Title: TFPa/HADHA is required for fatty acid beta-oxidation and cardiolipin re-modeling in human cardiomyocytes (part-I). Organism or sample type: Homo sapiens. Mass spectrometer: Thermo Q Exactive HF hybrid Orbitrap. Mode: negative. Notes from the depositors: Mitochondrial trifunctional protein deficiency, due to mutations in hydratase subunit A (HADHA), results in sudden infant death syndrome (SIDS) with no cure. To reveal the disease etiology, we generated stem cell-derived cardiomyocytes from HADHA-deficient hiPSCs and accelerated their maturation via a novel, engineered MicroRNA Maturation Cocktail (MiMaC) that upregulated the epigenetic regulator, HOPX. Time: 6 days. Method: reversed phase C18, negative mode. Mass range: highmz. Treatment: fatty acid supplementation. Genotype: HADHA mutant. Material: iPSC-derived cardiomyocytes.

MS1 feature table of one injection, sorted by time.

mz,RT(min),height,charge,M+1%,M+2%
1644.359,12.21,2.1e4,-,-,-
1359.065,12.21,2.0e4,-,-,-
1326.329,12.21,1.9e4,-,-,-
1214.204,12.21,1.9e4,-,-,-
1757.443,12.21,1.8e4,-,-,-
1470.079,12.21,1.7e4,-,-,-
1281.324,12.21,1.7e4,-,-,-
1288.280,12.21,1.8e4,-,-,-
1301.063,12.21,1.7e4,-,-,-
1286.274,12.21,1.7e4,-,-,-
1532.231,12.22,2.0e4,-,-,-
1224.953,12.23,5.9e4,-,-,-
1222.278,12.23,4.8e4,1,83,-
1293.942,12.23,1.9e4,-,-,-
1310.918,12.23,1.8e4,-,-,-
1589.730,12.23,1.7e4,-,-,-
1280.317,12.23,1.7e4,-,-,-
1266.309,12.23,1.7e4,-,-,-
1284.917,12.23,6.4e4,-,-,-
1562.203,12.23,2.3e4,-,-,-
1295.339,12.23,1.9e4,-,-,-
1296.323,12.23,1.8e4,-,-,-
1278.925,12.23,1.7e4,-,-,-
1394.250,12.24,1.1e5,1,127,61
1353.992,12.24,1.7e4,-,-,-
1438.277,12.25,4.3e4,1,105,-
1225.301,12.25,2.7e4,-,-,-
1424.259,12.25,2.4e4,1,107,-
1352.995,12.25,1.7e4,-,-,-
1666.392,12.26,8.6e4,-,-,-
1390.050,12.26,7.7e4,-,-,-
1320.051,12.26,5.5e4,-,-,-
1685.411,12.26,4.9e4,-,-,-
1580.132,12.26,2.4e4,1,85,-
1338.373,12.26,2.1e4,1,79,-
1598.156,12.26,1.9e4,-,-,-
1229.022,12.26,1.9e4,-,-,-
1352.386,12.26,1.8e4,-,-,-
1433.108,12.26,1.3e5,1,65,-
1487.228,12.26,1.0e5,-,-,-
1230.984,12.26,8.7e4,1,60,-
1519.167,12.26,8.6e4,1,141,-
1388.048,12.26,8.0e4,-,-,-
1316.014,12.26,8.0e4,1,98,-
1238.038,12.26,6.6e4,1,104,73
1600.736,12.26,5.5e4,1,120,78
1398.167,12.26,5.4e4,-,-,-
1238.314,12.26,5.0e4,1,84,33
1556.309,12.26,4.6e4,-,-,-
1403.136,12.26,4.6e4,-,-,-
1545.248,12.26,4.2e4,-,-,-
1615.753,12.26,4.0e4,1,64,-
1356.121,12.26,3.9e4,1,96,61
1381.005,12.26,3.9e4,-,-,-
1342.107,12.26,3.8e4,-,-,-
1538.186,12.26,3.6e4,1,89,51
1333.095,12.26,3.6e4,1,37,-
1571.318,12.26,3.4e4,-,-,-
1303.060,12.26,3.2e4,1,71,-
1210.279,12.26,3.1e4,-,-,-
1344.113,12.26,2.8e4,1,61,-
1336.384,12.26,2.6e4,-,-,-
1461.164,12.26,2.6e4,-,-,-
1547.210,12.26,2.5e4,-,-,-
1664.541,12.26,2.5e4,1,90,68
1236.294,12.26,2.4e4,1,95,-
1253.332,12.26,2.4e4,-,-,-
1600.170,12.26,2.3e4,1,70,-
1380.411,12.26,2.2e4,-,-,-
1642.357,12.26,2.1e4,-,-,-
1352.125,12.26,2.1e4,1,92,-
1301.063,12.26,1.9e4,-,-,-
1565.206,12.26,1.8e4,-,-,-
1463.160,12.26,1.8e4,-,-,-
1502.138,12.26,1.8e4,-,-,-
1216.210,12.26,1.7e4,-,-,-
1213.223,12.26,1.7e4,-,-,-
1278.342,12.27,2.3e4,-,-,-
1504.142,12.27,2.1e4,1,100,-
1228.220,12.27,1.9e4,1,95,80
1478.125,12.27,7.2e4,1,82,-
1264.324,12.27,4.4e4,1,99,-
1363.021,12.27,3.7e4,-,-,-
1298.008,12.27,2.2e4,-,-,-
1437.122,12.27,2.1e4,1,137,-
1556.128,12.27,2.0e4,-,-,-
1485.098,12.27,1.9e4,-,-,-
1241.042,12.28,2.3e4,-,-,-
1701.333,12.28,2.1e4,-,-,-
1423.051,12.28,1.8e4,-,-,-
1670.394,12.28,3.3e4,-,-,-
1299.009,12.28,2.6e4,-,-,-
1425.130,12.28,2.5e4,1,72,-
1449.122,12.28,2.4e4,-,-,-
1339.053,12.28,2.2e4,-,-,-
1631.777,12.28,2.1e4,-,-,-
1447.176,12.28,2.0e4,-,-,-
1211.283,12.28,1.7e4,-,-,-
1365.074,12.29,1.3e5,1,102,70
1445.181,12.29,1.1e5,-,-,-
1629.771,12.29,7.5e4,-,-,-
1669.395,12.29,6.9e4,-,-,-
1435.135,12.29,6.1e4,-,-,-
1411.112,12.29,5.3e4,1,64,-
1488.227,12.29,5.1e4,-,-,-
1224.295,12.29,4.4e4,-,-,-
1392.083,12.29,4.4e4,1,66,-
1463.315,12.29,4.1e4,1,51,-
1643.359,12.29,3.6e4,-,-,-
1614.751,12.29,3.6e4,-,-,-
1252.325,12.29,3.5e4,-,-,-
1481.150,12.29,3.4e4,1,50,-
1322.055,12.29,3.2e4,-,-,-
1702.336,12.29,3.1e4,-,-,-
1588.278,12.29,2.5e4,-,-,-
1506.174,12.29,2.3e4,-,-,-
1469.078,12.29,2.3e4,-,-,-
1558.132,12.29,2.3e4,1,60,-
1250.307,12.29,2.2e4,-,-,-
1337.387,12.29,2.2e4,-,-,-
1505.197,12.29,2.1e4,-,-,-
1350.399,12.29,2.1e4,-,-,-
1261.062,12.29,2.1e4,-,-,-
1535.298,12.29,2.0e4,1,76,-
1422.047,12.29,2.0e4,-,-,-
1645.793,12.29,2.0e4,-,-,-
1835.444,12.29,1.9e4,-,-,-
1424.040,12.29,1.9e4,-,-,-
1394.432,12.29,1.9e4,-,-,-
1497.156,12.29,1.8e4,-,-,-
1817.417,12.29,1.8e4,-,-,-
1254.263,12.29,1.8e4,-,-,-
1579.131,12.29,1.7e4,-,-,-
1512.108,12.29,1.7e4,1,92,-
1642.784,12.29,5.9e4,-,-,-
1546.244,12.29,3.5e4,-,-,-
1284.081,12.29,3.4e4,-,-,-
1544.242,12.29,3.3e4,-,-,-
1318.082,12.29,3.2e4,-,-,-
1462.312,12.29,2.7e4,-,-,-
1524.186,12.29,2.5e4,-,-,-
1270.267,12.29,2.3e4,-,-,-
1242.232,12.29,2.0e4,1,96,-
1229.981,12.30,9.4e4,-,-,-
1400.129,12.30,8.3e4,-,-,-
1316.078,12.30,5.7e4,1,99,-
1624.344,12.30,5.0e4,-,-,-
1280.359,12.30,4.7e4,-,-,-
1644.790,12.30,4.5e4,-,-,-
1321.054,12.30,4.3e4,-,-,-
1630.774,12.30,4.1e4,-,-,-
1523.184,12.30,4.0e4,-,-,-
1614.273,12.30,3.9e4,-,-,-
1703.334,12.30,3.0e4,1,75,-
1416.148,12.30,2.6e4,-,-,-
1338.051,12.30,2.4e4,-,-,-
1418.149,12.30,2.2e4,-,-,-
1728.355,12.30,2.1e4,-,-,-
1300.304,12.30,2.1e4,-,-,-
1244.242,12.30,2.0e4,-,-,-
1282.361,12.30,1.7e4,-,-,-
1216.968,12.30,3.6e4,-,-,-
1267.349,12.30,3.5e4,-,-,-
1720.361,12.30,2.3e4,1,95,-
1369.066,12.30,2.1e4,-,-,-
1271.265,12.30,1.8e4,-,-,-
1546.198,12.31,2.1e4,1,108,-
1422.473,12.31,1.9e4,1,91,-
1643.787,12.31,7.3e4,-,-,-
1512.350,12.31,6.4e4,1,43,-
1686.411,12.31,4.1e4,1,61,-
1613.273,12.31,4.1e4,-,-,-
1306.372,12.31,3.7e4,1,116,-
1460.157,12.31,2.6e4,-,-,-
1208.262,12.31,2.5e4,1,94,-
1294.372,12.31,2.5e4,1,89,-
1868.571,12.31,2.5e4,-,-,-
1378.430,12.31,2.3e4,1,93,84
1240.244,12.31,2.0e4,1,96,-
1413.100,12.31,1.9e4,-,-,-
1255.270,12.31,1.7e4,-,-,-
1364.074,12.31,1.2e5,-,-,-
1667.394,12.31,1.2e5,-,-,-
1410.115,12.31,9.9e4,-,-,-
1628.768,12.31,5.9e4,-,-,-
1368.068,12.31,4.7e4,-,-,-
1343.108,12.31,3.8e4,-,-,-
1281.365,12.31,3.6e4,-,-,-
1436.132,12.31,3.3e4,-,-,-
1468.078,12.31,2.5e4,-,-,-
1590.287,12.31,2.5e4,-,-,-
1284.277,12.31,2.4e4,1,91,84
1258.252,12.31,2.2e4,1,57,-
1279.346,12.31,2.1e4,-,-,-
1298.294,12.31,2.0e4,1,96,-
1354.133,12.31,1.9e4,-,-,-
1746.374,12.31,1.9e4,-,-,-
1557.132,12.31,1.8e4,-,-,-
1404.138,12.31,1.8e4,-,-,-
1320.388,12.31,1.7e4,-,-,-
1615.276,12.32,2.5e4,1,77,-
1308.389,12.32,3.6e4,1,75,-
1684.409,12.32,3.4e4,-,-,-
1448.120,12.32,2.0e4,-,-,-
1225.295,12.32,1.9e4,-,-,-
1348.420,12.33,3.4e4,-,-,-
1323.411,12.33,3.0e4,-,-,-
1312.314,12.33,1.7e4,1,96,-
1421.484,12.33,2.0e4,-,-,-
1322.407,12.34,4.0e4,-,-,-
1349.423,12.34,3.7e4,-,-,-
1576.418,12.35,7.5e4,-,-,-
1251.310,12.35,2.1e4,-,-,-
1577.421,12.36,1.1e5,1,62,27
1562.402,12.36,3.6e4,1,111,66
1657.804,12.36,3.1e4,-,-,-
1340.343,12.36,2.1e4,-,-,-
1350.435,12.36,3.3e4,-,-,-
1214.236,12.36,2.8e4,-,-,-
1336.419,12.36,2.3e4,1,93,-
1547.234,12.36,2.1e4,-,-,-
1282.292,12.36,1.9e4,1,104,-
1314.321,12.37,1.7e4,-,-,-
1364.454,12.38,3.4e4,1,104,37
1228.250,12.38,5.1e4,1,101,-
1849.559,12.38,3.5e4,-,-,-
1547.211,12.38,2.2e4,-,-,-
1727.355,12.38,2.0e4,-,-,-
1326.327,12.38,1.8e4,1,109,101
1296.305,12.38,1.7e4,-,-,-
1671.819,12.38,5.8e4,1,71,-
1626.347,12.38,5.5e4,-,-,-
1242.266,12.38,4.9e4,1,104,-
1684.831,12.38,4.6e4,1,126,87
1503.213,12.38,4.2e4,-,-,-
1220.224,12.38,3.2e4,1,77,-
1206.209,12.38,3.1e4,1,110,-
1390.467,12.38,3.0e4,1,98,-
1351.442,12.38,2.9e4,-,-,-
1656.800,12.38,2.5e4,-,-,-
1215.238,12.38,2.5e4,-,-,-
1293.357,12.38,2.3e4,-,-,-
1354.359,12.38,1.8e4,1,91,90
1644.482,12.38,1.8e4,1,133,-
1341.346,12.38,1.8e4,1,116,-
1722.377,12.38,1.7e4,-,-,-
1658.810,12.38,1.7e4,-,-,-
1292.354,12.38,1.7e4,-,-,-
1506.176,12.38,1.7e4,-,-,-
1378.466,12.39,2.4e4,-,-,-
1405.488,12.39,1.8e4,-,-,-
1270.298,12.41,6.5e4,1,103,-
1432.515,12.41,2.7e4,1,122,-
1572.319,12.41,2.6e4,-,-,-
1234.240,12.41,2.4e4,-,-,-
1851.561,12.41,2.3e4,-,-,-
1698.847,12.41,2.2e4,-,-,-
1254.311,12.41,2.1e4,1,92,-
1379.468,12.41,2.0e4,-,-,-
1700.858,12.41,2.0e4,-,-,-
1268.330,12.41,1.9e4,1,84,-
1369.380,12.41,1.9e4,-,-,-
1321.389,12.41,1.9e4,-,-,-
1325.342,12.41,1.7e4,-,-,-
1712.863,12.41,4.5e4,1,130,86
1670.815,12.41,4.4e4,-,-,-
1256.282,12.41,4.1e4,1,100,-
1248.255,12.41,4.1e4,1,79,35
1230.257,12.41,3.9e4,1,60,47
1406.500,12.41,3.1e4,1,102,47
1202.228,12.41,2.8e4,1,89,73
1848.556,12.41,2.7e4,-,-,-
1745.373,12.41,2.5e4,-,-,-
1505.194,12.41,1.8e4,-,-,-
1366.385,12.41,1.7e4,-,-,-
1723.381,12.41,1.7e4,1,49,-
1383.394,12.41,1.7e4,-,-,-
1869.572,12.41,1.7e4,-,-,-
1668.394,12.41,1.0e5,-,-,-
1284.313,12.41,5.5e4,-,-,-
1216.244,12.41,4.8e4,1,83,59
1547.236,12.41,2.3e4,-,-,-
1335.405,12.41,2.0e4,-,-,-
1262.271,12.41,3.8e4,1,69,26
1627.348,12.41,3.3e4,-,-,-
1699.851,12.41,2.8e4,-,-,-
1393.486,12.41,2.6e4,-,-,-
1589.283,12.41,2.5e4,-,-,-
1420.514,12.41,2.1e4,-,-,-
1411.427,12.41,2.0e4,-,-,-
1235.243,12.41,2.0e4,-,-,-
1866.569,12.41,1.9e4,-,-,-
1424.444,12.41,1.8e4,-,-,-
1687.845,12.41,1.8e4,-,-,-
1381.406,12.41,1.6e4,-,-,-
1310.378,12.43,2.0e4,-,-,-
1367.390,12.43,1.8e4,-,-,-
1298.328,12.43,4.8e4,1,97,-
1272.304,12.43,4.5e4,-,-,-
1850.560,12.43,3.5e4,-,-,-
1476.577,12.43,2.9e4,-,-,-
1474.563,12.43,2.5e4,-,-,-
1296.356,12.43,2.5e4,1,75,-
1412.432,12.43,1.9e4,-,-,-
1334.405,12.43,1.8e4,-,-,-
1729.893,12.43,1.8e4,-,-,-
1462.559,12.44,1.8e4,-,-,-
1312.344,12.44,7.1e4,1,89,-
1258.290,12.44,6.3e4,-,-,-
1285.316,12.44,5.7e4,-,-,-
1244.273,12.44,5.7e4,1,83,-
1726.878,12.44,4.4e4,1,129,-
1290.302,12.44,4.0e4,1,82,-
1273.308,12.44,3.0e4,-,-,-
1867.570,12.44,2.9e4,-,-,-
1475.566,12.44,2.8e4,-,-,-
1448.547,12.44,2.6e4,-,-,-
1370.386,12.44,2.2e4,-,-,-
1982.664,12.44,2.2e4,-,-,-
1439.459,12.44,1.9e4,-,-,-
1421.520,12.44,1.9e4,-,-,-
1726.354,12.44,1.8e4,-,-,-
1362.439,12.44,1.7e4,1,91,-
1276.286,12.44,2.4e4,1,91,-
1625.346,12.45,6.8e4,-,-,-
1728.887,12.45,3.9e4,-,-,-
1741.898,12.45,2.6e4,-,-,-
1490.594,12.45,2.3e4,-,-,-
1981.663,12.45,2.2e4,-,-,-
1274.307,12.45,2.0e4,1,70,-
1453.475,12.45,1.7e4,-,-,-
1494.512,12.45,1.6e4,-,-,-
1355.393,12.46,6.3e4,-,-,-
1286.320,12.46,6.3e4,-,-,-
1259.295,12.46,5.6e4,1,65,43
1326.359,12.46,5.4e4,1,106,-
1304.318,12.46,4.0e4,1,69,-
1246.278,12.46,3.8e4,1,64,-
1449.552,12.46,2.9e4,-,-,-
1477.581,12.46,2.5e4,-,-,-
1467.489,12.46,2.0e4,-,-,-
1463.570,12.46,1.9e4,-,-,-
1408.432,12.46,1.8e4,-,-,-
1516.612,12.46,1.8e4,1,135,-
1371.391,12.46,1.7e4,-,-,-
1423.455,12.46,1.7e4,-,-,-
1438.454,12.46,1.6e4,-,-,-
1354.391,12.46,6.4e4,-,-,-
1340.373,12.46,4.6e4,1,99,-
1314.349,12.46,4.5e4,-,-,-
1289.318,12.46,2.6e4,-,-,-
1338.402,12.46,2.3e4,-,-,-
1491.599,12.46,2.2e4,-,-,-
1502.204,12.47,2.2e4,-,-,-
1544.251,12.47,2.7e4,-,-,-
1503.198,12.47,2.4e4,1,96,-
1339.404,12.47,1.9e4,-,-,-
1366.440,12.47,1.7e4,1,74,-
1287.325,12.48,5.3e4,1,64,-
1368.404,12.48,5.0e4,-,-,-
1318.332,12.48,2.2e4,1,93,39
1362.270,12.48,2.1e4,1,107,-
1316.355,12.48,2.0e4,1,68,-
1742.905,12.48,1.8e4,-,-,-
1300.336,12.48,5.3e4,-,-,-
1302.338,12.48,3.5e4,1,64,-
1332.348,12.48,3.5e4,1,79,39
1754.910,12.48,3.4e4,-,-,-
1352.419,12.48,2.0e4,-,-,-
1519.630,12.48,2.0e4,-,-,-
1346.365,12.48,3.3e4,-,-,-
1504.609,12.48,2.0e4,-,-,-
1419.503,12.49,1.6e4,-,-,-
1328.365,12.50,5.5e4,-,-,-
1369.407,12.50,5.2e4,-,-,-
1301.341,12.50,4.1e4,-,-,-
1356.396,12.50,4.0e4,-,-,-
1330.364,12.50,3.0e4,1,69,-
1394.467,12.50,2.0e4,-,-,-
1268.375,12.50,1.9e4,-,-,-
1769.928,12.50,5.2e4,1,72,26
1315.354,12.50,2.9e4,-,-,-
1740.894,12.50,1.9e4,-,-,-
1396.440,12.50,5.2e4,-,-,-
1382.420,12.50,4.1e4,1,114,-
1347.367,12.50,2.6e4,-,-,-
1373.409,12.50,2.1e4,-,-,-
1381.453,12.50,1.7e4,-,-,-
1397.440,12.51,6.4e4,1,62,-
1370.411,12.51,5.3e4,-,-,-
1342.381,12.51,5.2e4,1,85,65
1394.294,12.51,4.9e4,1,84,55
1329.371,12.51,4.6e4,-,-,-
1410.451,12.51,4.5e4,1,110,-
1755.913,12.51,4.5e4,1,73,-
1374.395,12.51,3.5e4,1,75,39
1768.926,12.51,3.4e4,-,-,-
1388.412,12.51,3.0e4,-,-,-
1357.400,12.51,2.6e4,1,67,-
1380.283,12.51,2.4e4,1,79,48
